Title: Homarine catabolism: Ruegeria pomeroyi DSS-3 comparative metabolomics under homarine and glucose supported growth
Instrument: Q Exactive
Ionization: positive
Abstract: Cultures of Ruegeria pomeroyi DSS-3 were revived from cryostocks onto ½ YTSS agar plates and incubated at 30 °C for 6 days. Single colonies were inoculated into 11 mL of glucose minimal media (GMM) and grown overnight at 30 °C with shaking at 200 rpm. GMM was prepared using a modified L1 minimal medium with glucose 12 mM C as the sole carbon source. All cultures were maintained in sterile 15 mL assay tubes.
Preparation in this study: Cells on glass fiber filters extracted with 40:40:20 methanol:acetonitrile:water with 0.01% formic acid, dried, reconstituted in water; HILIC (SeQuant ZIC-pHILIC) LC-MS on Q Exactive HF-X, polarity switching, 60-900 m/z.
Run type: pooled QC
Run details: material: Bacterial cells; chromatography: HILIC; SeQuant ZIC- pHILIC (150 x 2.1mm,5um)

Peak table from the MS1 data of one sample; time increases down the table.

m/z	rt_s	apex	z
123.9045	1485	1.4e4	-
90.5264	1485	5.8e4	-
99.5316	1485	4.3e4	-
241.1546	1485	3.8e4	-
279.1590	1485	3.5e4	-
146.0812	1485	3.0e4	-
226.7363	1485	2.6e4	-
185.1033	1485	2.5e4	-
123.9504	1485	2.2e4	-
203.0068	1485	2.1e4	-
185.1535	1485	2.1e4	-
119.0360	1485	1.9e4	-
121.0762	1485	1.5e4	-
213.0984	1486	6.3e4	-
82.5377	1486	4.5e4	-
69.0454	1486	4.1e4	-
124.0970	1486	4.0e4	-
237.0009	1486	2.2e4	-
226.1803	1486	2.1e4	-
109.0651	1486	1.9e4	-
128.0194	1486	1.8e4	-
171.0877	1486	1.8e4	-
62.0437	1486	1.7e4	-
83.0152	1486	1.4e4	-
145.9344	1487	2.6e4	-
142.0544	1487	2.5e4	-
296.9258	1487	2.4e4	-
256.1654	1487	2.4e4	-
173.0008	1487	2.1e4	-
97.0080	1488	2.3e4	-
82.0271	1488	2.3e4	-
107.0859	1488	2.1e4	-
375.9376	1488	2.0e4	-
187.9780	1488	1.9e4	-
143.0302	1488	1.8e4	-
150.0914	1488	1.6e4	-
127.0616	1489	4.7e4	-
61.0513	1489	3.1e4	-
150.0267	1489	2.8e4	-
140.9714	1489	2.2e4	-
255.9415	1489	2.0e4	-
143.0484	1490	6.1e4	-
134.0126	1490	5.6e4	-
197.1033	1490	2.7e4	-
102.1282	1490	2.2e4	-
159.0615	1491	9.7e4	-
236.8971	1491	5.5e4	-
125.9864	1491	4.9e4	-
87.0640	1491	2.5e4	-
281.9207	1491	2.4e4	-
244.1909	1491	2.2e4	-
102.0135	1492	3.0e4	-
128.1071	1492	2.3e4	-
164.9300	1492	1.6e4	-
198.1852	1493	2.5e4	-
225.2073	1493	2.4e4	-
283.9541	1493	2.3e4	-
148.9435	1493	2.2e4	-
195.0653	1494	3.6e4	-
122.9699	1494	1.7e4	-
139.1117	1494	1.5e4	-
183.1016	1495	2.6e4	-
240.9982	1495	2.3e4	-
230.0847	1495	2.1e4	-
195.0877	1495	2.0e4	-
217.9499	1496	3.0e4	-
165.0709	1496	3.0e4	-
